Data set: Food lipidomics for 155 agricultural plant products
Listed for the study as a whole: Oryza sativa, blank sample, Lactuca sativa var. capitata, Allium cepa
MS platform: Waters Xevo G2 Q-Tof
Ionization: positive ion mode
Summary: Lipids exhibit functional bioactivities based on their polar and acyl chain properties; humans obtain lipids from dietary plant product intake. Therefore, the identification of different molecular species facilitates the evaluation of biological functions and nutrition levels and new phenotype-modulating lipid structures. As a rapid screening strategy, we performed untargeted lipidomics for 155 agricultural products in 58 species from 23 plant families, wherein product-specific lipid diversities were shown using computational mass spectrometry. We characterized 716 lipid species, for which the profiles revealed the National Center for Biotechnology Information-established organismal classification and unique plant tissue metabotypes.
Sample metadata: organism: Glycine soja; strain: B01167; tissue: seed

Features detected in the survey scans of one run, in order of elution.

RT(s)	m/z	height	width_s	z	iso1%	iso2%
802	139.056	5.7e2	4	-	-	-
802	197.157	5.7e2	3	-	-	-
802	137.093	6.7e2	1	-	-	-
802	245.137	6.7e2	1	-	-	-
802	262.165	6.3e2	3	-	-	-
802	239.127	8.9e2	9	-	-	-
802	269.136	8.1e2	5	-	-	-
802	223.132	7.4e2	2	-	-	-
803	253.140	9.8e2	3	-	-	-
803	246.134	7.0e2	2	-	-	-
803	251.188	6.3e2	3	-	-	-
803	191.044	5.8e2	2	-	-	-
803	211.102	7.6e2	2	-	-	-
803	209.116	1.3e3	2	-	-	-
803	171.153	9.1e2	2	-	-	-
804	190.955	1.5e3	2	-	-	-
804	288.183	8.1e2	4	-	-	-
804	269.141	7.7e2	3	-	-	-
804	235.136	7.0e2	2	-	-	-
804	182.188	5.6e2	2	-	-	-
804	246.173	8.6e2	4	-	-	-
804	318.189	6.8e2	5	-	-	-
804	228.200	9.2e2	3	-	-	-
804	127.075	7.1e2	4	-	-	-
804	241.148	7.0e2	2	-	-	-
804	195.118	6.9e2	1	-	-	-
804	170.132	1.1e3	4	-	-	-
804	229.110	7.5e2	2	-	-	-
804	151.097	6.5e2	2	-	-	-
804	271.152	5.6e2	2	-	-	-
805	149.933	1.8e3	15	-	-	-
805	171.149	1.1e3	16	-	-	-
805	137.101	8.8e2	2	-	-	-
805	201.112	7.5e2	4	-	-	-
805	212.136	6.5e2	2	-	-	-
805	229.105	6.0e2	3	-	-	-
805	139.076	1.1e3	4	-	-	-
805	255.116	6.3e2	2	-	-	-
805	101.062	6.0e2	4	-	-	-
805	170.129	1.7e3	17	-	-	-
805	167.111	1.1e3	5	-	-	-
805	119.091	1.1e3	16	-	-	-
805	130.161	7.3e2	1	-	-	-
805	187.093	6.3e2	3	-	-	-
805	129.100	8.3e2	4	-	-	-
805	276.147	6.3e2	1	-	-	-
805	253.145	6.0e2	2	-	-	-
806	243.128	7.3e2	2	-	-	-
806	253.176	6.3e2	3	-	-	-
806	223.089	7.8e2	1	-	-	-
806	181.124	6.1e2	7	-	-	-
806	279.163	6.8e2	5	-	-	-
806	137.096	6.2e2	3	-	-	-
807	255.160	1.2e3	8	-	-	-
807	225.159	6.8e2	1	-	-	-
807	153.095	5.9e2	2	-	-	-
807	223.134	1.0e3	4	-	-	-
807	288.178	8.9e2	1	-	-	-
807	121.100	8.9e2	1	-	-	-
807	262.166	7.3e2	5	-	-	-
807	155.108	1.1e3	15	-	-	-
807	229.107	5.7e2	6	-	-	-
807	141.092	9.0e2	4	-	-	-
807	197.119	8.6e2	5	-	-	-
807	211.103	5.9e2	7	-	-	-
808	234.136	6.2e2	2	-	-	-
808	171.102	1.1e3	5	-	-	-
808	244.156	9.1e2	7	-	-	-
808	105.956	5.8e2	6	-	-	-
808	209.119	8.7e2	2	-	-	-
808	239.127	8.0e2	4	-	-	-
809	195.137	6.5e2	2	-	-	-
809	257.139	5.6e2	3	-	-	-
809	228.197	1.1e3	4	-	-	-
809	269.141	9.7e2	2	-	-	-
809	241.147	7.4e2	5	-	-	-
809	187.098	7.0e2	5	-	-	-
809	188.953	1.5e3	2	-	-	-
809	260.150	1.1e3	7	-	-	-
809	269.173	5.7e2	3	-	-	-
809	155.070	5.6e2	2	-	-	-
810	105.950	6.2e2	2	-	-	-
810	201.109	6.1e2	3	-	-	-
810	225.113	1.3e3	8	-	-	-
810	229.143	1.1e3	8	-	-	-
810	288.183	1.0e3	3	-	-	-
810	185.123	7.2e2	2	-	-	-
810	175.093	6.0e2	2	-	-	-
810	151.099	5.9e2	5	-	-	-
810	274.166	1.2e3	4	-	-	-
810	195.134	8.3e2	2	-	-	-
810	182.190	8.3e2	1	-	-	-
810	195.102	8.2e2	5	-	-	-
810	141.092	6.9e2	5	-	-	-
811	147.926	1.0e3	2	-	-	-
811	167.070	7.5e2	3	-	-	-
811	267.120	7.1e2	5	-	-	-
811	213.150	6.8e2	3	-	-	-
811	255.124	6.1e2	2	-	-	-
811	276.150	6.0e2	3	-	-	-
